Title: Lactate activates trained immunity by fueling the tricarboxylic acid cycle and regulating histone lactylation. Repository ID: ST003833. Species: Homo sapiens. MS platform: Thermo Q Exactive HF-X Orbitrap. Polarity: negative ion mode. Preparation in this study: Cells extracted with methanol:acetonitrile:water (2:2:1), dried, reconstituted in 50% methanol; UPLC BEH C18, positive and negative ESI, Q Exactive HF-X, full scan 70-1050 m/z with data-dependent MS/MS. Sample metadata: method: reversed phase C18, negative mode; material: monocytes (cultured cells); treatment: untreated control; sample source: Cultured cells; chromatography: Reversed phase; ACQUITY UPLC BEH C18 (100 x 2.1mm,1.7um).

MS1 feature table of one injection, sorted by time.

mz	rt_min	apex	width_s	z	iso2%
173.9580	0.04	3.0e4	2	-	-
154.9479	0.05	3.8e4	3	-	-
154.9479	0.07	3.9e4	5	-	-
173.9580	0.10	2.9e4	3	-	-
151.0617	0.11	3.9e3	5	-	-
151.0075	0.14	4.6e3	9	-	-
154.9479	0.16	3.5e4	2	-	-
162.8396	0.18	3.5e4	4	1	-
187.9423	0.21	2.5e4	11	-	-
171.1032	0.22	5.3e3	25	-	-
219.9633	0.23	3.9e3	4	1	-
200.9533	0.30	5.5e3	7	-	-
161.0460	0.31	2.8e4	7	-	-
187.9423	0.31	2.8e4	12	1	-
160.8425	0.32	3.8e4	8	-	-
219.9633	0.35	4.4e3	17	-	-
212.9164	0.35	2.8e4	16	-	-
173.9579	0.37	2.8e4	23	-	-
160.8425	0.38	3.7e4	3	-	-
151.0075	0.38	5.2e3	19	-	-
212.9164	0.41	2.6e4	2	-	-
161.0461	0.41	2.5e4	3	-	-
163.0617	0.41	5.4e3	22	-	-
160.8429	0.42	3.3e4	2	-	-
162.8396	0.44	3.6e4	5	1	-
200.9534	0.44	5.4e3	7	-	-
154.9479	0.46	3.7e4	6	-	-
212.9164	0.47	2.7e4	8	-	-
239.8718	0.48	4.0e4	16	-	-
218.9638	0.48	3.5e4	9	-	-
151.0616	0.50	4.0e3	3	-	-
158.9790	0.51	1.7e4	16	-	-
162.8396	0.54	3.6e4	6	-	-
379.9097	0.54	3.9e3	4	-	-
187.9423	0.55	4.4e4	4	-	-
380.9061	0.55	8.3e3	2	-	-
369.0075	0.56	5.2e4	3	-	-
303.0840	0.56	3.8e4	3	-	-
320.0638	0.56	3.2e4	5	-	-
302.0526	0.56	1.8e4	4	-	-
268.0136	0.56	1.6e4	4	-	-
235.0463	0.56	5.1e3	2	-	-
250.0031	0.57	2.1e4	4	-	-
336.0399	0.57	1.8e4	4	-	-
349.0236	0.60	4.1e4	6	-	-
358.0552	0.60	3.6e4	4	-	-
196.9235	0.60	2.3e4	3	-	-
344.0395	0.60	1.7e4	4	-	-
231.0164	0.61	5.2e4	4	-	-
254.0344	0.61	5.0e4	6	-	-
308.9787	0.61	4.9e4	4	-	-
192.9907	0.61	4.8e4	10	-	-
238.0395	0.61	4.7e4	5	-	-
261.0731	0.61	4.3e4	4	-	-
168.0283	0.66	4.9e4	10	-	-
199.0342	0.66	4.5e4	8	-	-
327.0105	0.66	3.9e4	6	-	-
270.9848	0.66	3.2e4	8	-	-
253.9988	0.66	3.1e4	8	-	-
297.0000	0.66	2.9e4	6	-	-
198.9449	0.66	2.6e4	9	-	-
202.0127	0.68	5.8e4	9	-	-
318.0079	0.68	5.5e4	10	-	-
237.9740	0.68	5.3e4	8	-	-
307.1146	0.68	5.2e4	6	-	-
232.9449	0.68	4.5e4	8	-	-
312.9852	0.68	2.8e4	6	-	-
342.9847	0.68	2.1e4	9	-	-
257.1123	0.70	5.8e4	10	-	-
270.8799	0.70	5.8e4	8	-	-
187.0020	0.70	5.3e4	6	-	-
291.9306	0.70	4.9e4	6	-	-
392.9229	0.70	4.6e4	8	-	-
248.9189	0.70	4.3e4	8	-	-
254.9269	0.70	4.2e4	8	-	-
238.9322	0.70	3.6e4	6	-	-
380.9728	0.70	3.1e4	6	-	-
284.0094	0.70	2.6e4	10	-	-
361.9164	0.70	2.6e4	6	-	-
253.9479	0.70	2.3e4	8	-	-
170.9447	0.70	2.3e4	9	-	-
332.8807	0.70	2.0e4	7	-	-
286.8539	0.70	2.0e4	7	-	-
179.0079	0.73	5.8e4	5	-	-
354.8625	0.73	5.7e4	8	-	-
366.8687	0.73	5.4e4	7	-	-
302.9755	0.73	5.4e4	5	-	-
279.0142	0.73	4.7e4	5	-	-
298.8810	0.73	4.6e4	7	-	-
247.0453	0.73	4.6e4	5	-	-
370.8365	0.73	4.3e4	7	-	-
338.8678	0.73	4.0e4	7	-	-
338.8885	0.73	3.2e4	7	-	-
276.0320	0.73	1.9e4	12	-	-
286.0912	0.76	4.8e4	5	-	-
302.0654	0.76	2.7e4	5	-	-
260.0577	0.79	5.7e4	8	-	-
159.9798	0.79	1.8e4	12	-	-
163.0617	0.79	7.3e3	77	-	-
226.0030	0.79	6.3e3	5	-	-
